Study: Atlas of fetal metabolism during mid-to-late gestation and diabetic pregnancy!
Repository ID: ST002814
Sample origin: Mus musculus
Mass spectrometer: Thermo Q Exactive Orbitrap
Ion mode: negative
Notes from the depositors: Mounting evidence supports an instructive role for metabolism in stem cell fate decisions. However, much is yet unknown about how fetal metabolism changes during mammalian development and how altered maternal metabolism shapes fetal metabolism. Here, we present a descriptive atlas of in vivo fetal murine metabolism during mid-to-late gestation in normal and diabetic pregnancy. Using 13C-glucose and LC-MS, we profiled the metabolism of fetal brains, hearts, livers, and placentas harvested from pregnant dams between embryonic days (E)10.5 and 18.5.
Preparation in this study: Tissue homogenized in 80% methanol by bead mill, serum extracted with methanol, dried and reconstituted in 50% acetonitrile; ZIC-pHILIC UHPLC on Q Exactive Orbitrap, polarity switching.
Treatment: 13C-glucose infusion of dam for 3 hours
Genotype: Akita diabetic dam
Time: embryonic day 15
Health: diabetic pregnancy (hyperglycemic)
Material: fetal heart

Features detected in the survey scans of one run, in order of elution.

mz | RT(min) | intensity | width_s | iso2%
247.975 | 8.69 | 2.8e4 | 13 | -
381.202 | 8.69 | 2.3e4 | 55 | -
111.019 | 8.69 | 2.3e4 | 26 | -
604.128 | 8.69 | 2.0e4 | 13 | -
317.109 | 8.69 | 1.3e4 | 13 | -
637.056 | 8.74 | 2.3e5 | 16 | -
817.108 | 8.74 | 1.8e5 | 16 | -
628.055 | 8.74 | 1.6e5 | 23 | -
508.059 | 8.74 | 1.4e5 | 16 | -
258.038 | 8.74 | 1.4e5 | 26 | -
443.045 | 8.74 | 1.3e5 | 16 | -
120.979 | 8.74 | 1.3e5 | 19 | -
248.040 | 8.74 | 1.3e5 | 32 | -
632.098 | 8.74 | 1.2e5 | 16 | -
839.090 | 8.74 | 1.1e5 | 16 | -
612.092 | 8.74 | 1.0e5 | 19 | -
509.058 | 8.74 | 9.6e4 | 19 | -
211.025 | 8.74 | 7.6e4 | 19 | -
175.024 | 8.74 | 7.6e4 | 39 | -
229.082 | 8.74 | 6.7e4 | 26 | -
490.049 | 8.74 | 6.4e4 | 16 | -
130.061 | 8.74 | 5.9e4 | 19 | -
288.005 | 8.74 | 5.8e4 | 19 | -
659.038 | 8.74 | 5.4e4 | 19 | -
265.985 | 8.74 | 4.9e4 | 19 | -
315.049 | 8.74 | 4.8e4 | 26 | -
848.091 | 8.74 | 4.3e4 | 13 | -
272.003 | 8.74 | 4.0e4 | 19 | -
466.000 | 8.74 | 3.6e4 | 19 | -
247.984 | 8.74 | 3.2e4 | 16 | -
289.994 | 8.74 | 3.0e4 | 13 | -
313.043 | 8.74 | 2.9e4 | 16 | -
531.040 | 8.74 | 2.9e4 | 16 | -
290.967 | 8.74 | 2.3e4 | 13 | -
306.066 | 8.74 | 2.0e4 | 13 | -
287.967 | 8.74 | 1.9e4 | 13 | -
443.097 | 8.74 | 1.8e4 | 13 | -
650.037 | 8.74 | 1.7e4 | 19 | -
273.037 | 8.79 | 9.1e4 | 35 | -
448.003 | 8.79 | 8.6e4 | 22 | -
448.112 | 8.79 | 6.4e4 | 35 | -
364.026 | 8.79 | 5.3e4 | 13 | -
171.999 | 8.79 | 4.3e4 | 16 | -
420.007 | 8.79 | 3.9e4 | 19 | -
260.993 | 8.79 | 3.8e4 | 19 | -
606.031 | 8.79 | 3.2e4 | 16 | -
339.056 | 8.79 | 2.7e4 | 16 | -
644.024 | 8.79 | 2.5e4 | 13 | -
231.997 | 8.79 | 2.4e4 | 13 | -
202.071 | 8.79 | 2.3e4 | 29 | -
616.147 | 8.79 | 1.8e4 | 16 | -
198.953 | 8.79 | 1.8e4 | 26 | -
158.081 | 8.79 | 1.8e4 | 237 | -
373.028 | 8.85 | 1.4e5 | 16 | -
149.035 | 8.85 | 1.1e5 | 22 | -
171.040 | 8.85 | 6.9e4 | 26 | -
562.081 | 8.85 | 6.5e4 | 13 | -
421.039 | 8.85 | 4.3e4 | 29 | -
439.047 | 8.85 | 2.8e4 | 26 | -
156.942 | 8.85 | 2.6e4 | 32 | -
286.033 | 8.85 | 2.0e4 | 16 | -
251.003 | 8.85 | 2.0e4 | 13 | -
74.992 | 8.85 | 1.5e4 | 35 | -
143.011 | 8.85 | 1.3e4 | 19 | -
84.008 | 8.90 | 2.3e5 | 547 | -
492.065 | 8.90 | 1.3e5 | 13 | -
140.004 | 8.90 | 8.0e4 | 16 | -
182.955 | 8.90 | 7.7e4 | 104 | -
769.073 | 8.90 | 5.4e4 | 13 | -
189.050 | 8.90 | 3.7e4 | 22 | -
589.022 | 8.90 | 3.6e4 | 13 | -
292.067 | 8.90 | 3.6e4 | 29 | -
461.024 | 8.90 | 3.2e4 | 16 | -
708.058 | 8.90 | 3.2e4 | 13 | -
140.002 | 8.90 | 2.3e4 | 13 | -
281.160 | 8.90 | 1.5e4 | 29 | -
398.129 | 8.95 | 2.3e5 | 19 | -
140.028 | 8.95 | 1.7e5 | 13 | -
223.993 | 8.95 | 7.8e4 | 19 | -
201.985 | 8.95 | 7.0e4 | 19 | -
179.996 | 8.95 | 6.8e4 | 26 | -
324.994 | 8.95 | 5.8e4 | 13 | -
139.966 | 8.95 | 4.2e4 | 19 | -
172.024 | 8.95 | 4.0e4 | 39 | -
323.077 | 8.95 | 4.0e4 | 19 | -
120.019 | 8.95 | 3.8e4 | 19 | -
122.023 | 8.95 | 3.7e4 | 61 | -
350.048 | 8.95 | 3.7e4 | 16 | -
294.082 | 8.95 | 3.3e4 | 16 | -
241.959 | 8.95 | 3.2e4 | 19 | -
503.160 | 8.95 | 3.1e4 | 23 | -
140.054 | 8.95 | 2.9e4 | 23 | -
240.017 | 8.95 | 2.6e4 | 19 | -
235.961 | 8.95 | 2.5e4 | 13 | -
140.031 | 8.95 | 2.4e4 | 26 | -
123.019 | 8.95 | 2.4e4 | 16 | -
185.154 | 8.95 | 1.2e4 | 23 | -
217.988 | 9.01 | 2.3e5 | 16 | -
351.099 | 9.01 | 2.0e5 | 19 | -
340.996 | 9.01 | 1.6e5 | 16 | -
102.026 | 9.01 | 1.4e5 | 16 | -
161.008 | 9.01 | 1.2e5 | 19 | -
585.050 | 9.01 | 1.1e5 | 13 | -
180.003 | 9.01 | 1.0e5 | 16 | -
563.067 | 9.01 | 9.9e4 | 13 | -
233.077 | 9.01 | 9.8e4 | 19 | -
539.148 | 9.01 | 8.8e4 | 16 | -
488.057 | 9.01 | 8.2e4 | 13 | -
195.968 | 9.01 | 7.9e4 | 19 | -
295.966 | 9.01 | 7.7e4 | 13 | -
318.977 | 9.01 | 7.4e4 | 16 | -
264.035 | 9.01 | 6.6e4 | 26 | -
260.088 | 9.01 | 6.6e4 | 23 | -
318.986 | 9.01 | 5.7e4 | 13 | -
160.024 | 9.01 | 5.5e4 | 39 | -
190.035 | 9.01 | 5.3e4 | 29 | -
141.007 | 9.01 | 5.0e4 | 19 | -
295.080 | 9.01 | 3.9e4 | 13 | -
276.083 | 9.01 | 3.5e4 | 13 | -
179.990 | 9.01 | 3.4e4 | 13 | -
231.026 | 9.01 | 3.1e4 | 13 | -
263.941 | 9.01 | 3.1e4 | 13 | -
103.030 | 9.01 | 3.1e4 | 13 | -
167.996 | 9.01 | 2.5e4 | 16 | -
86.023 | 9.01 | 1.6e4 | 56 | -
400.988 | 9.06 | 2.0e5 | 16 | -
219.061 | 9.06 | 1.3e5 | 13 | -
274.140 | 9.06 | 1.1e5 | 20 | -
253.049 | 9.06 | 1.0e5 | 20 | -
219.977 | 9.06 | 9.9e4 | 26 | -
163.023 | 9.06 | 9.9e4 | 42 | -
266.088 | 9.06 | 8.5e4 | 23 | -
280.012 | 9.06 | 8.4e4 | 70 | -
342.056 | 9.06 | 8.2e4 | 13 | -
370.030 | 9.06 | 7.4e4 | 13 | -
246.025 | 9.06 | 6.0e4 | 26 | -
407.106 | 9.06 | 4.7e4 | 13 | -
222.061 | 9.06 | 4.6e4 | 20 | -
201.051 | 9.06 | 4.2e4 | 16 | -
232.021 | 9.06 | 3.7e4 | 20 | -
167.009 | 9.06 | 3.3e4 | 20 | -
188.055 | 9.06 | 2.9e4 | 19 | -
234.028 | 9.06 | 2.9e4 | 20 | -
228.027 | 9.06 | 1.9e4 | 16 | -
379.007 | 9.11 | 1.7e5 | 13 | -
297.955 | 9.11 | 1.6e5 | 13 | -
248.077 | 9.11 | 1.5e5 | 16 | -
194.996 | 9.11 | 1.0e5 | 26 | -
252.924 | 9.11 | 8.7e4 | 10 | -
182.008 | 9.11 | 8.3e4 | 39 | -
138.018 | 9.11 | 6.0e4 | 33 | -
285.018 | 9.11 | 5.8e4 | 13 | -
204.050 | 9.11 | 4.6e4 | 13 | -
400.040 | 9.11 | 4.4e4 | 16 | -
246.072 | 9.11 | 3.9e4 | 23 | -
204.087 | 9.11 | 2.8e4 | 13 | -
275.935 | 9.11 | 2.8e4 | 13 | -
302.064 | 9.11 | 2.7e4 | 16 | -
408.107 | 9.11 | 2.4e4 | 16 | -
357.947 | 9.17 | 2.2e5 | 13 | -
288.996 | 9.17 | 1.9e5 | 17 | -
307.006 | 9.17 | 1.9e5 | 20 | -
103.002 | 9.17 | 1.8e5 | 23 | -
455.923 | 9.17 | 1.6e5 | 13 | -
322.044 | 9.17 | 9.4e4 | 20 | -
167.001 | 9.17 | 7.2e4 | 20 | -
299.014 | 9.17 | 6.7e4 | 17 | -
314.879 | 9.17 | 5.8e4 | 17 | -
489.992 | 9.17 | 5.5e4 | 26 | -
377.921 | 9.17 | 5.2e4 | 13 | -
523.997 | 9.17 | 4.7e4 | 17 | -
364.064 | 9.17 | 4.6e4 | 17 | -
297.011 | 9.17 | 4.6e4 | 76 | -
270.028 | 9.17 | 3.8e4 | 69 | -
139.987 | 9.17 | 2.6e4 | 23 | -
531.917 | 9.22 | 1.9e5 | 17 | -
433.941 | 9.22 | 1.7e5 | 17 | -
395.999 | 9.22 | 1.7e5 | 17 | -
140.916 | 9.22 | 1.1e5 | 23 | -
105.018 | 9.22 | 9.8e4 | 43 | -
236.902 | 9.22 | 9.7e4 | 37 | -
553.900 | 9.22 | 7.8e4 | 17 | -
132.991 | 9.22 | 7.6e4 | 27 | -
194.974 | 9.22 | 7.5e4 | 27 | -
220.883 | 9.22 | 7.2e4 | 17 | -
414.010 | 9.22 | 7.1e4 | 13 | -
651.877 | 9.22 | 6.0e4 | 14 | -
238.893 | 9.22 | 5.8e4 | 20 | -
122.905 | 9.22 | 5.1e4 | 20 | -
555.863 | 9.22 | 4.8e4 | 14 | -
295.023 | 9.22 | 4.4e4 | 56 | -
272.923 | 9.22 | 3.5e4 | 50 | -
255.912 | 9.22 | 3.3e4 | 33 | -
653.840 | 9.22 | 2.5e4 | 14 | -
316.953 | 9.22 | 2.4e4 | 27 | -
78.965 | 9.22 | 1.8e4 | 20 | -
129.999 | 9.22 | 1.7e4 | 65 | -
71.012 | 9.28 | 1.8e5 | 14 | -
133.054 | 9.28 | 1.7e5 | 20 | -
96.957 | 9.28 | 1.4e5 | 30 | -
182.996 | 9.28 | 1.2e5 | 33 | -
294.927 | 9.28 | 1.0e5 | 20 | -
96.994 | 9.28 | 8.8e4 | 14 | -
493.998 | 9.28 | 8.4e4 | 20 | -
96.971 | 9.28 | 8.2e4 | 30 | -
629.894 | 9.28 | 8.1e4 | 14 | -
352.889 | 9.28 | 7.5e4 | 33 | -
432.855 | 9.28 | 7.2e4 | 24 | -
298.045 | 9.28 | 7.2e4 | 24 | -
406.033 | 9.28 | 7.0e4 | 33 | -
132.973 | 9.28 | 6.9e4 | 17 | -
183.028 | 9.28 | 5.0e4 | 30 | -
261.037 | 9.28 | 4.7e4 | 20 | -
749.853 | 9.28 | 4.3e4 | 17 | -
396.021 | 9.28 | 3.9e4 | 17 | -
624.800 | 9.28 | 3.8e4 | 17 | -
526.821 | 9.28 | 3.8e4 | 20 | -
96.964 | 9.28 | 3.7e4 | 30 | -
178.939 | 9.28 | 2.8e4 | 17 | -
318.860 | 9.28 | 2.8e4 | 14 | -
409.144 | 9.28 | 2.8e4 | 37 | -
458.851 | 9.28 | 2.8e4 | 20 | -
132.998 | 9.34 | 2.0e5 | 20 | -
510.858 | 9.34 | 1.8e5 | 24 | -
610.798 | 9.34 | 1.7e5 | 17 | -
133.023 | 9.34 | 1.5e5 | 17 | -
133.001 | 9.34 | 1.3e5 | 17 | -
414.845 | 9.34 | 1.3e5 | 24 | -
133.017 | 9.34 | 1.3e5 | 27 | -
133.020 | 9.34 | 1.1e5 | 20 | -
488.876 | 9.34 | 9.9e4 | 17 | -
480.980 | 9.34 | 9.0e4 | 24 | -
133.005 | 9.34 | 8.5e4 | 27 | -
238.976 | 9.34 | 7.9e4 | 20 | -
608.835 | 9.34 | 7.3e4 | 17 | -
158.924 | 9.34 | 6.6e4 | 46 | -
133.025 | 9.34 | 6.3e4 | 20 | -
200.985 | 9.34 | 5.5e4 | 24 | -
177.003 | 9.34 | 5.3e4 | 30 | -
591.975 | 9.34 | 4.8e4 | 17 | -
583.069 | 9.34 | 4.4e4 | 13 | -
630.816 | 9.34 | 4.1e4 | 20 | -
182.979 | 9.34 | 2.8e4 | 53 | -
436.826 | 9.34 | 1.8e4 | 17 | -
90.026 | 9.34 | 1.8e4 | 20 | -
77.013 | 9.34 | 1.5e4 | 56 | -
454.975 | 9.39 | 1.9e5 | 24 | -
196.894 | 9.39 | 1.6e5 | 23 | -
275.021 | 9.39 | 9.0e4 | 17 | -
363.019 | 9.39 | 8.7e4 | 27 | -
252.972 | 9.39 | 7.9e4 | 20 | -
364.943 | 9.39 | 7.2e4 | 20 | -
534.802 | 9.39 | 6.6e4 | 20 | -
171.999 | 9.39 | 6.4e4 | 17 | -
532.840 | 9.39 | 5.7e4 | 27 | -
203.066 | 9.39 | 5.7e4 | 20 | -
601.986 | 9.39 | 5.2e4 | 24 | -
272.947 | 9.39 | 4.6e4 | 27 | -
543.028 | 9.39 | 4.4e4 | 17 | -
194.914 | 9.39 | 4.4e4 | 27 | -
632.779 | 9.39 | 4.3e4 | 20 | -
412.869 | 9.39 | 4.2e4 | 27 | -
428.856 | 9.39 | 3.9e4 | 20 | -
350.949 | 9.39 | 3.5e4 | 17 | -
72.992 | 9.39 | 3.4e4 | 24 | -
552.952 | 9.39 | 3.3e4 | 17 | -
114.988 | 9.39 | 3.0e4 | 17 | -
641.005 | 9.39 | 3.0e4 | 13 | -
137.023 | 9.39 | 3.0e4 | 40 | -
115.015 | 9.39 | 3.0e4 | 20 | -
269.977 | 9.39 | 2.8e4 | 17 | -
728.792 | 9.39 | 2.7e4 | 13 | -
393.043 | 9.39 | 2.4e4 | 13 | -
519.050 | 9.39 | 2.2e4 | 17 | -
508.931 | 9.39 | 2.0e4 | 13 | -
256.909 | 9.39 | 2.0e4 | 30 | -
414.885 | 9.39 | 1.9e4 | 20 | -
484.985 | 9.45 | 1.6e5 | 17 | -
265.042 | 9.45 | 1.6e5 | 27 | -
293.046 | 9.45 | 1.4e5 | 20 | -
262.032 | 9.45 | 1.2e5 | 27 | -
132.971 | 9.45 | 1.2e5 | 30 | -
261.028 | 9.45 | 1.1e5 | 27 | -
308.098 | 9.45 | 1.0e5 | 20 | -
198.917 | 9.45 | 9.7e4 | 40 | -
133.034 | 9.45 | 9.3e4 | 23 | -
504.010 | 9.45 | 7.5e4 | 27 | -
454.837 | 9.45 | 6.6e4 | 27 | -
574.934 | 9.45 | 6.3e4 | 20 | -
434.863 | 9.45 | 6.2e4 | 30 | -
560.138 | 9.45 | 5.8e4 | 17 | -
360.008 | 9.45 | 5.7e4 | 27 | -
476.957 | 9.45 | 5.4e4 | 23 | -
308.968 | 9.45 | 4.4e4 | 27 | -
330.878 | 9.45 | 4.2e4 | 27 | -
190.950 | 9.45 | 4.1e4 | 20 | -
232.901 | 9.45 | 3.9e4 | 33 | -
96.981 | 9.45 | 3.2e4 | 43 | -
428.845 | 9.45 | 2.8e4 | 24 | -
352.913 | 9.45 | 2.3e4 | 17 | -
378.885 | 9.45 | 2.3e4 | 23 | -
216.915 | 9.45 | 2.0e4 | 57 | -
276.970 | 9.45 | 1.7e4 | 13 | -
261.149 | 9.45 | 1.7e4 | 129 | -
525.991 | 9.45 | 1.6e4 | 20 | -
292.042 | 9.50 | 2.3e5 | 20 | -
308.057 | 9.50 | 1.9e5 | 77 | -
390.019 | 9.50 | 1.1e5 | 17 | -
391.023 | 9.50 | 6.7e4 | 20 | -
335.156 | 9.50 | 5.2e4 | 20 | -
604.944 | 9.50 | 5.1e4 | 17 | -
406.074 | 9.50 | 4.8e4 | 17 | -
330.870 | 9.50 | 4.7e4 | 30 | -
232.893 | 9.50 | 4.6e4 | 43 | -
446.976 | 9.50 | 4.0e4 | 17 | -
146.008 | 9.50 | 4.0e4 | 17 | -
356.860 | 9.50 | 3.8e4 | 33 | -
423.053 | 9.50 | 3.7e4 | 17 | -
394.845 | 9.50 | 3.4e4 | 43 | -
276.894 | 9.50 | 2.8e4 | 57 | -
198.003 | 9.50 | 2.4e4 | 24 | -
294.905 | 9.50 | 2.0e4 | 26 | -
143.034 | 9.50 | 1.5e4 | 243 | -
189.050 | 9.56 | 2.2e5 | 20 | -
319.043 | 9.56 | 1.4e5 | 33 | -
307.150 | 9.56 | 9.5e4 | 23 | -
182.988 | 9.56 | 9.3e4 | 95 | -
411.994 | 9.56 | 8.7e4 | 37 | -
336.886 | 9.56 | 8.1e4 | 33 | -
365.989 | 9.56 | 7.6e4 | 23 | -
377.012 | 9.56 | 6.7e4 | 17 | -
258.038 | 9.56 | 5.3e4 | 37 | -
417.020 | 9.56 | 5.3e4 | 27 | -
535.035 | 9.56 | 5.2e4 | 20 | -
497.054 | 9.56 | 5.1e4 | 17 | -
408.991 | 9.56 | 4.7e4 | 17 | -
782.982 | 9.56 | 3.2e4 | 13 | -
349.021 | 9.56 | 2.6e4 | 13 | -
236.987 | 9.56 | 2.2e4 | 40 | -
358.886 | 9.56 | 1.8e4 | 50 | -
282.020 | 9.61 | 1.6e5 | 20 | -
304.991 | 9.61 | 1.2e5 | 23 | -
663.023 | 9.61 | 4.8e4 | 23 | -
821.896 | 9.61 | 3.7e4 | 17 | -
328.936 | 9.61 | 3.4e4 | 26 | -
665.213 | 9.61 | 3.3e4 | 23 | -
356.954 | 9.61 | 2.8e4 | 13 | -
326.972 | 9.61 | 2.7e4 | 20 | -
426.913 | 9.61 | 2.4e4 | 13 | -
379.018 | 9.61 | 2.3e4 | 20 | -
843.877 | 9.61 | 1.8e4 | 17 | -
205.159 | 9.61 | 1.7e4 | 371 | -
152.985 | 9.67 | 2.4e5 | 23 | -
723.922 | 9.67 | 1.3e5 | 20 | -
226.002 | 9.67 | 9.7e4 | 23 | -
701.940 | 9.67 | 8.7e4 | 20 | -
486.031 | 9.67 | 7.8e4 | 16 | -
289.115 | 9.67 | 6.1e4 | 20 | -
346.947 | 9.67 | 5.4e4 | 26 | -
739.888 | 9.67 | 4.9e4 | 20 | -
415.035 | 9.67 | 4.8e4 | 20 | -
258.977 | 9.67 | 4.7e4 | 40 | -
685.005 | 9.67 | 4.6e4 | 20 | -
587.028 | 9.67 | 4.4e4 | 23 | -
184.000 | 9.67 | 4.0e4 | 20 | -
242.033 | 9.67 | 3.2e4 | 20 | -
182.012 | 9.67 | 3.2e4 | 20 | -
522.038 | 9.67 | 2.4e4 | 23 | -
304.981 | 9.67 | 2.3e4 | 30 | -
622.936 | 9.67 | 2.1e4 | 13 | -
815.050 | 9.67 | 2.1e4 | 20 | -
374.002 | 9.67 | 1.8e4 | 13 | -
131.070 | 9.67 | 1.6e4 | 225 | -
625.944 | 9.72 | 2.3e5 | 23 | -
139.013 | 9.72 | 1.4e5 | 26 | -
183.003 | 9.72 | 1.3e5 | 23 | -
543.933 | 9.72 | 1.3e5 | 26 | -
641.910 | 9.72 | 1.0e5 | 23 | -
252.490 | 9.72 | 1.0e5 | 20 | -
371.945 | 9.72 | 9.2e4 | 20 | -
264.473 | 9.72 | 7.1e4 | 23 | -
392.990 | 9.72 | 6.5e4 | 13 | -
500.970 | 9.72 | 5.7e4 | 20 | -
79.956 | 9.72 | 5.5e4 | 26 | -
181.013 | 9.72 | 5.1e4 | 23 | -
645.920 | 9.72 | 4.8e4 | 23 | -
524.960 | 9.72 | 4.6e4 | 13 | -
353.935 | 9.72 | 4.3e4 | 16 | -
626.931 | 9.72 | 3.8e4 | 20 | -
633.927 | 9.72 | 3.5e4 | 13 | -
135.011 | 9.72 | 3.2e4 | 23 | -
346.055 | 9.72 | 3.0e4 | 33 | -
284.978 | 9.72 | 2.9e4 | 26 | -
196.990 | 9.72 | 2.8e4 | 16 | -
627.930 | 9.72 | 2.6e4 | 20 | -
545.966 | 9.72 | 2.5e4 | 26 | -
390.954 | 9.72 | 2.5e4 | 20 | -
228.996 | 9.72 | 2.5e4 | 23 | -
126.498 | 9.72 | 2.4e4 | 16 | -
724.913 | 9.72 | 2.4e4 | 13 | -
